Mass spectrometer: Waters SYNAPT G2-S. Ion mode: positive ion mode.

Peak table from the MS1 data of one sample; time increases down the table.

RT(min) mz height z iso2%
5.93 247.133 2.8e3 - -
5.93 229.124 2.3e3 - -
5.93 214.987 2.1e3 - -
5.93 449.143 1.2e3 - -
5.93 170.997 8.3e2 - -
5.93 236.169 8.2e2 - -
5.93 327.169 7.8e2 - -
5.98 427.158 2.7e3 - -
5.98 274.114 2.2e3 - -
5.98 433.147 1.9e3 - -
5.98 203.144 1.2e3 - -
5.98 209.117 7.8e2 - -
6.07 269.190 2.9e3 - -
6.07 455.225 2.8e3 - -
6.07 151.076 2.5e3 - -
6.07 161.097 2.5e3 - -
6.07 229.142 2.3e3 - -
6.07 169.102 1.4e3 - -
6.07 279.094 1.3e3 - -
6.07 469.172 8.9e2 - -
6.13 429.172 2.4e3 - -
6.13 147.117 2.2e3 - -
6.13 219.138 1.6e3 - -
6.13 215.144 1.3e3 - -
6.13 185.116 9.1e2 - -
6.13 439.159 7.6e2 - -
6.13 313.103 7.5e2 - -
6.21 467.188 2.6e3 - -
6.21 301.183 2.3e3 - -
6.21 205.159 2.3e3 - -
6.21 221.154 1.8e3 - -
6.21 187.149 1.8e3 - -
6.21 109.102 1.8e3 - -
6.21 221.117 1.7e3 - -
6.21 393.224 1.6e3 - -
6.21 233.154 1.6e3 - -
6.21 251.179 1.3e3 - -
6.21 409.220 1.2e3 - -
6.21 233.080 1.2e3 - -
6.21 447.162 8.7e2 - -
6.27 323.183 2.6e3 - -
6.27 281.174 2.5e3 - -
6.27 217.123 2.4e3 - -
6.27 239.164 2.2e3 - -
6.27 107.086 2.1e3 - -
6.27 425.176 2.0e3 - -
6.27 153.070 1.9e3 - -
6.27 495.222 1.8e3 - -
6.27 171.117 1.5e3 - -
6.27 325.199 1.4e3 - -
6.27 152.063 1.3e3 - -
6.27 379.175 9.3e2 - -
6.27 323.148 9.0e2 - -
6.27 189.128 7.5e2 - -
6.33 335.147 2.7e3 - -
6.33 151.112 2.2e3 - -
6.33 233.117 2.0e3 - -
6.33 531.219 1.8e3 - -
6.33 337.253 1.3e3 - -
6.33 527.247 1.3e3 - -
6.33 249.185 1.3e3 - -
6.33 259.131 1.2e3 - -
6.33 395.241 1.1e3 - -
6.33 251.163 8.2e2 - -
6.41 451.159 2.3e3 - -
6.41 441.173 2.2e3 - -
6.41 351.215 2.2e3 - -
6.41 325.162 1.8e3 - -
6.41 305.173 1.8e3 - -
6.41 307.153 1.2e3 - -
6.41 411.235 1.2e3 - -
6.41 249.148 8.0e2 - -
6.47 153.129 2.8e3 - -
6.47 135.117 2.7e3 - -
6.47 349.200 2.1e3 - -
6.47 375.178 1.9e3 - -
6.47 427.195 1.8e3 - -
6.47 397.183 1.8e3 - -
6.47 547.251 1.4e3 - -
6.47 163.113 9.0e2 - -
6.47 551.244 7.9e2 - -
6.47 273.185 6.6e2 - -
6.55 569.215 2.3e3 - -
6.55 367.211 2.1e3 - -
6.55 337.162 1.8e3 - -
6.55 381.190 1.6e3 - -
6.55 247.169 1.3e3 - -
6.55 333.206 8.3e2 - -
6.55 555.278 8.2e2 - -
6.61 275.163 2.8e3 - -
6.61 339.178 2.7e3 - -
6.61 433.183 2.4e3 - -
6.61 215.108 2.1e3 - -
6.61 263.163 2.0e3 - -
6.61 473.177 1.9e3 - -
6.61 149.133 1.4e3 - -
6.61 217.159 1.3e3 - -
6.61 415.230 1.2e3 - -
6.61 347.184 8.6e2 - -
6.69 301.217 2.8e3 - -
